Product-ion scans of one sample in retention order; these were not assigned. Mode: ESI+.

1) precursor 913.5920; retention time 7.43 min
913.5917  100.0
247.1488  1.2
911.5800  1.1
369.2550  1.0
685.4435  0.7
388.2693  0.7
84.9923  0.7
248.1423  0.6

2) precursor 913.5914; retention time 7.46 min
913.5915  100.0
397.2867  1.2
369.2540  0.9
415.3008  0.9
370.2580  0.8
911.5596  0.6
387.2669  0.6

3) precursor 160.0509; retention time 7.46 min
130.0363  100.0
160.0502  36.5
143.0457  33.2
132.0519  25.9
115.0232  20.7
117.0249  14.6
142.0361  7.8
103.0236  5.4

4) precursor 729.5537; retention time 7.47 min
685.4372  100.0
686.4400  41.2
369.2532  30.1
145.0218  24.0
397.2874  14.1
387.2645  12.7
687.4457  12.5
395.2694  11.5
127.0111  11.1
95.0507  10.1
123.0870  9.9
137.1040  9.7
370.2589  9.3
225.2021  9.1
325.2638  8.2
108.9984  7.9
111.0859  6.8
84.9922  6.5
151.1201  6.4
125.1023  6.4
299.2438  6.4
194.9799  6.3
207.1918  6.2
96.9953  6.2
398.2909  5.2
233.2082  5.1
415.2975  5.0
109.0709  5.0
243.2130  4.9
97.0671  4.8
81.0344  4.8
413.2800  4.4
549.4885  4.1

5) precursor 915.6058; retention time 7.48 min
915.6068  100.0
913.5916  46.1

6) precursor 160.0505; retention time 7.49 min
130.0361  100.0
160.0505  37.5
132.0521  30.0
143.0458  24.5
115.0234  21.3
117.0253  16.4
142.0385  9.9
131.0432  8.6
144.0445  4.5
105.0381  4.2

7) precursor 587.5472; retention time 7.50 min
587.5473  100.0
558.0157  3.6
437.1842  2.1
585.4467  2.0
107.0524  1.5
123.0135  1.5

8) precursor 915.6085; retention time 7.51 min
915.6052  100.0
913.5905  12.1
398.2903  0.5

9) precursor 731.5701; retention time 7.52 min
145.0225  100.0
397.2857  97.0
369.2550  88.7
127.0095  56.0
95.0520  44.0
109.0694  43.1
387.2668  38.3
84.9920  35.1
137.1056  33.9
415.2977  32.2
97.0682  31.8
123.0864  29.8
108.9971  29.1
398.2910  28.0
299.2454  27.4
370.2591  27.0
151.1217  22.7
207.1894  22.0
327.2784  21.4
235.2237  18.9
225.2007  17.1
194.9811  16.8
253.2366  16.3
111.0853  15.7
125.1030  14.5
395.2715  13.2
251.2198  12.8
165.1400  12.7
243.2117  12.5
416.3015  11.9
83.0500  11.7
383.2672  11.5
401.2835  10.9
96.9938  10.3
81.0341  10.1
687.4449  9.6

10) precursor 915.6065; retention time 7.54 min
915.6074  100.0
913.5891  46.3

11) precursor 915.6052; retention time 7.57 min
915.6062  100.0
913.5906  63.2

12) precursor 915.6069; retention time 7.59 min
915.6066  100.0
913.5916  22.9

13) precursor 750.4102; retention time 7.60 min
709.3823  100.0
711.3824  53.1
710.3851  42.4
712.3854  22.5
579.4612  4.1

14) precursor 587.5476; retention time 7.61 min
587.5486  100.0
558.0174  11.5
437.1893  3.8
586.0431  2.7

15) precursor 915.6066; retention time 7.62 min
915.6078  100.0
913.5917  14.1
855.2117  1.1
857.2099  1.0
856.1987  0.9
858.2279  0.9
913.5026  0.8

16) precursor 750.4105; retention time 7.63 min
709.3826  100.0
711.3837  54.6
710.3859  53.1
712.3853  19.6
577.5192  4.2

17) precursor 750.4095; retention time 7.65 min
709.3828  100.0
710.3862  47.7
711.3822  46.8
712.3846  18.7

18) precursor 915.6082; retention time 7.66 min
915.6063  100.0
913.5861  19.2
855.2047  4.5

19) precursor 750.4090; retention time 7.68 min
709.3820  100.0
711.3816  50.4
710.3852  46.6
712.3829  18.1

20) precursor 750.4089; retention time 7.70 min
709.3826  100.0
711.3843  55.4
710.3859  52.0
712.3837  20.3

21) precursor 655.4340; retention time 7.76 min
655.4341  100.0
460.2920  95.3
445.2658  35.5
461.2937  33.8
244.1115  17.9
283.2471  11.1
311.2805  9.8
446.2720  9.3
462.3009  7.5
269.2361  6.1
297.2664  5.8
447.2728  5.7
312.2831  4.6
245.0970  4.3

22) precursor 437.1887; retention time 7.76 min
437.1857  100.0
193.0639  5.7
230.2278  5.7
267.0962  5.6
303.1070  5.3
211.1246  5.1

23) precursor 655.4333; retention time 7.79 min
460.2900  100.0
655.4329  95.5
445.2665  33.6
283.2477  30.9
461.2970  30.5
244.1122  25.7
446.2685  11.4
311.2853  11.2
310.1948  8.7
462.2926  8.3
169.1092  7.7
427.2507  7.7
245.1030  7.6
417.2358  6.9
297.2695  6.9
463.2870  5.5
255.1166  5.3
398.3542  5.0
653.3087  4.8
653.4028  4.3

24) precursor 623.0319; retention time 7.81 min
540.0043  100.0
623.0310  75.1
477.9850  40.3
558.0146  27.7
393.9649  25.1
455.9818  21.4
475.9888  20.8
413.9695  14.8
331.9437  13.5
415.9653  13.2
351.9505  9.1
541.0049  7.7
457.9781  7.7
289.9309  6.3
353.9454  6.2
290.9140  6.0
291.9260  4.9
269.9247  4.8
395.9574  4.6
373.9560  4.0

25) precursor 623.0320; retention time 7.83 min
540.0037  100.0
623.0307  77.1
477.9855  35.8
558.0157  32.7
393.9633  23.3
475.9898  23.3
455.9825  21.1
413.9690  19.1
331.9434  12.6
415.9664  12.3
351.9500  10.8
541.0060  10.1
457.9768  6.5
290.9142  6.2
289.9304  5.8
333.9366  4.7
478.9791  4.6
353.9440  4.5
373.9541  4.3
269.9221  4.1

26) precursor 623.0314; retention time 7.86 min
540.0031  100.0
623.0317  80.6
477.9854  37.1
558.0159  34.3
393.9621  26.2
475.9900  25.2
455.9829  23.8
413.9722  18.4
415.9666  17.9
331.9429  15.7
541.0048  11.0
351.9497  9.4
289.9292  8.2
457.9806  7.4
269.9214  6.4
329.9462  5.5
411.9743  5.1
291.9256  4.9
287.9337  4.8
395.9631  4.8
478.9846  4.7
373.9554  4.6
290.9149  4.5
333.9367  4.5
274.9182  4.3

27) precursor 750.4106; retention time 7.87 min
709.3819  100.0
711.3832  48.4
710.3857  46.8
712.3835  20.7

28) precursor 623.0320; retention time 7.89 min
540.0044  100.0
623.0320  73.4
477.9845  39.0
558.0146  30.6
475.9890  25.0
393.9639  22.1
455.9809  17.5
413.9707  15.2
415.9679  13.9
331.9434  13.4
541.0067  9.8
289.9301  8.3
457.9796  8.2
269.9218  7.0
351.9496  6.8
291.9259  6.2
353.9472  6.1
287.9354  4.8
333.9403  4.7
478.9859  4.7
290.9126  4.7
329.9488  4.4

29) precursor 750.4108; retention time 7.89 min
709.3834  100.0
711.3823  56.0
710.3864  47.3
712.3850  22.3

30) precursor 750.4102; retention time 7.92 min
709.3824  100.0
711.3820  52.4
710.3851  46.4
712.3850  19.9

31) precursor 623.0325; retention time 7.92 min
540.0033  100.0
623.0312  78.0
477.9854  35.0
558.0137  30.6
393.9629  21.9
475.9885  20.7
455.9830  16.2
415.9676  14.6
413.9705  12.1
331.9421  11.7
541.0035  8.5
289.9301  6.9
457.9775  6.2
351.9511  5.8
269.9220  5.7
333.9379  5.2
373.9560  4.6

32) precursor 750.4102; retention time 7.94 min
709.3828  100.0
711.3826  55.5
710.3862  50.9
712.3855  21.0
713.3872  4.0

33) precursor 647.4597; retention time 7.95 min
647.4594  100.0
441.2845  20.5
347.1682  20.1
147.0899  8.3
442.2875  5.7
291.1024  5.4
608.4221  4.3
189.1437  4.1
591.3923  3.5
348.1693  3.3
385.2238  3.1
235.0357  2.5
645.3248  2.3
244.1130  2.3
609.4206  2.2
592.4010  2.1
403.2332  2.0
443.2896  1.6
148.0917  1.5
329.1545  1.3
404.2419  1.3
292.1005  1.3
158.9384  1.2
133.0726  1.1
479.2616  1.0
644.5129  1.0
365.1792  1.0

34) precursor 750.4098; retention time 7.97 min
709.3824  100.0
711.3829  55.8
710.3856  48.0
712.3836  19.2
713.3883  4.2

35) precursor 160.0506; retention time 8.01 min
130.0365  100.0
160.0500  42.0
143.0448  27.0
132.0509  25.3
131.0424  11.9
115.0230  11.8
117.0273  10.4
103.0200  6.9
158.0377  5.9
140.0182  5.7
133.0559  4.9
118.0339  4.5
142.0399  4.2

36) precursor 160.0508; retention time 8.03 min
130.0366  100.0
160.0502  24.1
143.0462  21.1
115.0240  19.3
132.0523  18.8
131.0392  14.2
117.0270  4.9
158.0337  4.2

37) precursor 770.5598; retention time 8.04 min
283.2495  100.0
311.2821  89.1
340.3100  46.1
194.9815  40.6
770.5583  39.1
368.3454  34.4
312.2882  22.7
284.2519  19.7
341.3138  13.0
380.3054  11.4
646.5792  8.2
767.5414  7.8
198.9557  7.6
577.5096  5.8
408.3377  5.2
309.2675  5.0
369.3546  5.0

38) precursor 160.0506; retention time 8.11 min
130.0361  100.0
160.0503  39.6
132.0519  22.8
143.0452  19.3
115.0231  12.1
117.0271  11.8
131.0417  7.9
158.0341  5.0
144.0522  4.9

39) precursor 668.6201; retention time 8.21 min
311.2820  100.0
283.2494  79.8
668.6182  30.0
312.2842  17.5
284.2546  15.8
80.9118  6.3
666.6028  5.7
158.9429  5.2
473.2796  5.1
309.2652  4.7
271.1045  4.4

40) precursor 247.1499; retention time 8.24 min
124.0572  100.0
148.0603  26.3
165.0888  12.7
83.0246  5.3
125.0595  4.6
107.0291  4.5

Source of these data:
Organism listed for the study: Skin microbe isolates
Instrument: impact HD
Material: culture extract of skin isolate
Setting: human skin isolate
Medium: TSB
Extract: SPE HLB, 100% MeOH elution
Project: Human Skin Microbiome Isolates
